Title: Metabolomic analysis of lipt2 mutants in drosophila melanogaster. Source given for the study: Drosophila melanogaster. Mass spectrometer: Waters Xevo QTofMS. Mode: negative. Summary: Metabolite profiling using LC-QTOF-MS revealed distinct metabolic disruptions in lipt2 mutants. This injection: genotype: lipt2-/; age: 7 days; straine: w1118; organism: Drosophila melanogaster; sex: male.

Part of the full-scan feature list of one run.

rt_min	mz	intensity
17.32	241.972	2.9e1
17.32	128.957	2.5e1
17.32	220.917	1.9e1
17.32	132.868	1.8e1
17.32	245.969	1.3e1
17.34	156.925	1.2e1
17.34	146.898	1.0e1
17.34	192.881	8.1e0
17.34	132.948	4.2e0
17.35	215.942	9.1e0
17.36	374.907	1.5e1
17.36	127.963	5.1e0
17.36	208.911	3.9e0
17.37	426.916	9.1e0
17.37	209.926	4.1e0
17.37	114.062	2.0e0
17.38	116.926	9.1e0
17.38	200.924	4.7e0
17.39	134.866	2.2e1
17.39	220.921	2.0e1
17.39	202.909	1.6e1
17.39	170.837	7.1e0
17.41	173.974	1.2e1
17.41	172.835	3.0e0
17.42	136.866	1.3e1
17.42	196.876	1.2e1
17.42	162.914	9.6e0
17.43	232.980	1.6e1
17.44	132.872	2.0e1
17.44	119.038	8.1e0
17.44	688.852	6.1e0
17.45	112.985	1.5e1
17.45	124.957	1.5e1
17.45	298.915	7.1e0
17.45	120.931	5.2e0
17.46	198.977	4.1e0
17.46	380.917	3.0e0
17.49	132.868	2.1e1
17.49	108.905	4.1e0
17.49	458.942	3.0e0
17.50	207.934	9.8e0
17.50	118.935	9.1e0
17.51	158.991	9.1e0
17.51	472.871	5.8e0
17.51	490.885	4.1e0
17.51	793.789	2.0e0
17.52	299.005	1.4e1
17.52	436.914	1.0e1
17.52	520.894	8.1e0
17.52	89.025	8.1e0
17.52	314.978	7.1e0
17.52	770.880	3.0e0
17.53	172.942	1.2e1
17.53	110.899	6.9e0
17.53	308.958	5.6e0
17.53	668.835	4.1e0
17.55	736.843	3.0e0
17.56	192.955	1.3e1
17.58	89.022	9.1e0
17.58	249.983	8.1e0
17.59	160.909	7.7e0
17.59	176.967	4.1e0
17.60	392.913	3.0e0
17.62	136.870	6.1e0
17.63	231.974	2.7e1
17.63	168.947	1.1e1
17.63	189.955	7.1e0
17.63	241.972	4.1e0
17.64	186.962	1.3e1
17.64	116.930	1.3e1
17.64	506.889	7.1e0
17.64	214.939	7.1e0
17.65	232.976	1.5e1
17.65	132.949	1.4e1
17.65	116.969	1.0e1
17.65	102.957	8.1e0
17.65	300.947	4.2e0
17.66	221.023	9.4e0
17.66	202.912	6.1e0
17.66	198.977	3.0e0
17.67	112.986	1.4e1
17.67	206.906	4.1e0
17.67	118.972	4.1e0
17.69	504.914	6.1e0
17.69	277.970	4.1e0
17.70	116.925	1.1e1
17.70	94.932	3.0e0
17.71	102.954	5.1e0
17.72	192.963	1.1e1
17.72	222.913	4.1e0
17.73	134.869	1.2e1
17.73	118.932	1.2e1
17.73	119.030	7.1e0
17.74	92.930	4.1e0
17.76	249.975	2.1e1
17.77	108.897	1.2e1
17.77	142.022	9.1e0
17.78	168.837	9.1e0
17.79	89.026	8.1e0
17.79	172.832	6.1e0
17.80	216.928	2.3e1
17.80	194.879	1.5e1
17.80	186.960	1.2e1
17.81	158.987	1.5e1
17.81	238.991	8.8e0
17.83	207.011	1.3e1
17.83	110.899	9.1e0
17.83	192.877	9.1e0
17.84	132.947	2.1e1
17.84	172.830	6.1e0
17.84	173.970	5.8e0
17.84	70.943	3.0e0
17.84	290.992	2.0e0
17.85	134.946	1.1e1
17.85	108.906	1.1e1
17.85	196.979	7.1e0
17.85	352.942	5.1e0
17.85	434.931	3.2e0
17.85	162.994	3.0e0
17.85	316.907	3.0e0
17.85	114.058	2.0e0
17.86	108.900	1.1e1
17.86	174.832	4.1e0
17.86	308.935	4.1e0
17.87	244.966	1.7e1
17.87	196.876	1.3e1
17.87	119.035	1.2e1
17.88	226.951	1.3e1
17.88	144.975	8.1e0
17.88	792.743	2.0e0
17.90	336.968	1.0e1
17.90	118.966	7.8e0
17.90	102.958	7.1e0
17.90	178.942	6.1e0
17.90	254.959	5.1e0
17.91	249.980	1.9e1
17.91	110.899	6.1e0
17.93	134.866	9.1e0
17.95	242.969	2.8e1
17.95	314.980	6.1e0
17.95	518.921	5.1e0
17.97	89.029	5.2e0
17.98	182.072	3.0e0
18.00	221.027	2.7e1
18.00	223.021	1.4e1
18.00	412.966	4.1e0
18.01	249.977	2.2e1
18.02	186.963	1.1e1
18.02	586.925	2.0e0
18.04	108.905	1.1e1
18.04	105.021	2.0e0
18.05	207.008	1.5e1
18.05	604.844	5.1e0
18.06	182.961	1.3e1
18.06	226.954	1.2e1
18.06	504.923	6.1e0
18.07	132.950	1.7e1
18.07	142.017	1.3e1
18.07	299.006	9.1e0
18.08	202.990	2.3e1
18.08	102.960	1.1e1
18.08	434.957	7.1e0
18.08	70.947	3.0e0
18.09	238.991	1.3e1
18.09	254.966	1.3e1
18.09	192.959	1.3e1
18.09	156.097	6.1e0
18.09	114.058	6.1e0
18.09	492.912	3.0e0
18.11	128.961	1.7e1
18.11	179.015	1.2e1
18.11	119.037	9.1e0
18.11	134.868	8.1e0
18.12	116.970	1.9e1
18.12	112.984	1.3e1
18.12	522.865	7.1e0
18.13	291.986	1.4e1
18.13	232.971	1.4e1
18.13	194.875	1.0e1
18.13	227.073	4.1e0
18.14	249.980	2.4e1
18.16	182.963	1.0e1
18.16	118.932	9.1e0
18.18	223.023	8.1e0
18.19	221.019	2.0e1
18.19	316.984	2.0e0
18.20	320.995	9.3e0
18.20	322.957	8.1e0
18.20	156.106	4.1e0
18.21	243.967	8.4e0
18.21	254.961	6.1e0
18.21	160.921	5.1e0
18.22	157.993	1.3e1
18.22	144.975	7.7e0
18.23	202.986	1.9e1
18.25	396.974	3.0e0
18.25	522.882	3.0e0
18.26	173.970	7.1e0
18.26	224.983	5.1e0
18.26	506.906	4.1e0
